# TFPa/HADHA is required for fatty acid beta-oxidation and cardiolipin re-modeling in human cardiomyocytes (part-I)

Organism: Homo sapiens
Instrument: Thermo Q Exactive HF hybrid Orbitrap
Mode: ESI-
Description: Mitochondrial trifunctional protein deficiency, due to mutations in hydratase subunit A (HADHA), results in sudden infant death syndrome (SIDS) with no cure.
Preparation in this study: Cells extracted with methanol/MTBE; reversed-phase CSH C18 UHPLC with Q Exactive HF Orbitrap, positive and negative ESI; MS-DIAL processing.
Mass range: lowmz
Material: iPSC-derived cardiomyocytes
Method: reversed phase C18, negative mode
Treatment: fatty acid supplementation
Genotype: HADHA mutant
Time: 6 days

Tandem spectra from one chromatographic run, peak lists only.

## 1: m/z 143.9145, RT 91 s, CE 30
{"Mz": [99.925, 143.915], "y": [999, 118]}

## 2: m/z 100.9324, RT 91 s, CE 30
{"Mz": [87.629, 100.932], "y": [15, 999]}

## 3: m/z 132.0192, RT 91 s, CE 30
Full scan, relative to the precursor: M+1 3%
{"Mz": [77.013, 90.008, 91.029, 132.020], "y": [999, 280, 428, 293]}

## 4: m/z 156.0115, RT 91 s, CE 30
{"Mz": [78.972, 79.980, 92.049, 101.013, 129.045, 156.012], "y": [17, 18, 391, 13, 23, 999]}

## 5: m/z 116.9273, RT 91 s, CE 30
{"Mz": [90.008, 99.925, 116.927], "y": [22, 227, 999]}

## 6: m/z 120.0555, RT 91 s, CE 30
{"Mz": [109.902, 120.056], "y": [54, 999]}

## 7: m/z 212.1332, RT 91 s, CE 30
{"Mz": [92.049, 134.027, 136.043, 141.000, 146.096, 148.112, 156.011], "y": [291, 56, 221, 287, 439, 999, 166]}

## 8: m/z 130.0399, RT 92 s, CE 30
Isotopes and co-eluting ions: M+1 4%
{"Mz": [74.603, 89.013, 94.204, 130.040], "y": [133, 538, 148, 999]}

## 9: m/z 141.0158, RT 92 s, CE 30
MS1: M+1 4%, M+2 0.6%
{"Mz": [114.009, 141.020], "y": [334, 999]}

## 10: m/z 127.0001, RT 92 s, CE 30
{"Mz": [126.904], "y": [999]}

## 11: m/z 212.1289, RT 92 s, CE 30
{"Mz": [92.049, 134.027, 136.043, 141.000, 146.097, 148.112, 156.011], "y": [303, 50, 222, 299, 435, 999, 206]}

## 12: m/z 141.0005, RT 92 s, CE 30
{"Mz": [78.963, 114.009], "y": [689, 999]}

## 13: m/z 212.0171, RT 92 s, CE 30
{"Mz": [92.049, 134.027, 136.043, 141.000, 146.096, 148.112, 156.012], "y": [281, 56, 228, 287, 453, 999, 238]}

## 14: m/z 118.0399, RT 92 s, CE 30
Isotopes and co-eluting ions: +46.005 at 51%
{"Mz": [91.029, 100.925, 104.106, 118.040], "y": [433, 366, 77, 999]}

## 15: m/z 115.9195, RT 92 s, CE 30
{"Mz": [89.013, 99.925, 115.920], "y": [878, 208, 999]}

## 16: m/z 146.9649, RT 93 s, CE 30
{"Mz": [76.877, 95.108, 114.926, 118.107, 129.919, 130.102, 145.109], "y": [828, 883, 999, 891, 878, 919, 830]}

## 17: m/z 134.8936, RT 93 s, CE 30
{"Mz": [99.925, 134.894], "y": [19, 999]}

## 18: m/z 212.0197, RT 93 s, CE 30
{"Mz": [92.049, 134.027, 136.043, 141.001, 146.096, 148.112, 156.012], "y": [283, 64, 237, 303, 526, 999, 213]}

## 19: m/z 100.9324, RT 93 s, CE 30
{"Mz": [99.901, 99.925, 100.932, 100.967], "y": [11, 732, 999, 15]}

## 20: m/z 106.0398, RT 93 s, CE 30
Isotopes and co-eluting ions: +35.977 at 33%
{"Mz": [79.083, 91.587, 92.661, 106.040], "y": [25, 25, 33, 999]}

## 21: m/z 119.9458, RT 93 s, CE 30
{"Mz": [79.081, 86.829], "y": [959, 999]}

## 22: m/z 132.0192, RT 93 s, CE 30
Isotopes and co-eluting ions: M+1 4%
{"Mz": [77.013, 86.811, 87.357, 91.029, 92.724, 95.655], "y": [999, 284, 251, 506, 245, 257]}

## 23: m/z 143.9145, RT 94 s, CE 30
{"Mz": [99.924, 116.999, 143.914], "y": [999, 36, 89]}

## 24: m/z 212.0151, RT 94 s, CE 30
{"Mz": [92.049, 134.027, 136.043, 141.001, 146.097, 148.112, 156.012], "y": [291, 67, 213, 312, 486, 999, 214]}

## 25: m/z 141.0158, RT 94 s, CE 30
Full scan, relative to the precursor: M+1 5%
{"Mz": [141.020, 141.045], "y": [999, 378]}

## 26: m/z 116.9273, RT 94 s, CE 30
{"Mz": [88.918, 90.008, 99.925, 116.927], "y": [5, 22, 220, 999]}

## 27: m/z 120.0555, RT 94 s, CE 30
{"Mz": [119.923, 120.019, 120.055], "y": [52, 106, 999]}

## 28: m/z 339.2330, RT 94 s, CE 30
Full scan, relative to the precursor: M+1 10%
{"Mz": [92.927, 174.993, 225.103, 229.024, 291.802, 324.309, 339.235], "y": [20, 39, 10, 9, 10, 9, 999]}

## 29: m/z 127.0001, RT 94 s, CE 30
{"Mz": [71.055, 79.023, 82.998, 95.104, 104.922, 118.026], "y": [880, 999, 990, 897, 941, 849]}

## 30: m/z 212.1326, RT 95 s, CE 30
{"Mz": [92.049, 136.043, 141.000, 146.096, 148.112, 156.012], "y": [287, 208, 312, 470, 999, 204]}

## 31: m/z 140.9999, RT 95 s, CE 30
{"Mz": [75.722, 82.626, 101.648, 108.518], "y": [774, 726, 999, 849]}

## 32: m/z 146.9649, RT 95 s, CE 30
{"Mz": [73.974, 76.024, 77.077, 77.968, 81.023, 86.868, 89.005, 104.907, 115.001, 117.853, 126.131, 129.884], "y": [839, 768, 879, 999, 849, 852, 780, 708, 717, 830, 903, 803]}

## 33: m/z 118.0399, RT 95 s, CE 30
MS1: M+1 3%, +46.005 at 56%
{"Mz": [91.029, 100.925, 118.040], "y": [356, 371, 999]}

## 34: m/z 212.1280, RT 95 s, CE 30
{"Mz": [92.049, 136.043, 141.000, 146.096, 148.112, 156.012], "y": [307, 232, 295, 512, 999, 199]}

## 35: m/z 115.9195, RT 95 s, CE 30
{"Mz": [89.014, 99.924, 115.920], "y": [954, 152, 999]}

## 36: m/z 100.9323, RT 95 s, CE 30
{"Mz": [83.204, 100.932], "y": [17, 999]}

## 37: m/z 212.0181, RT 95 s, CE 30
{"Mz": [92.049, 134.027, 136.043, 141.000, 146.096, 148.112, 156.011], "y": [246, 54, 191, 274, 433, 999, 210]}

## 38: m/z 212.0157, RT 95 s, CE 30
{"Mz": [92.049, 136.043, 141.000, 146.097, 148.112, 156.011, 212.015], "y": [271, 184, 279, 439, 999, 197, 71]}

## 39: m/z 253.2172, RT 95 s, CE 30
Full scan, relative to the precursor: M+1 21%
{"Mz": [220.743, 253.217], "y": [13, 999]}

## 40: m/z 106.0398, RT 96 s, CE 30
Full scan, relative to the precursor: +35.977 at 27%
{"Mz": [74.331, 85.816, 106.040], "y": [26, 25, 999]}
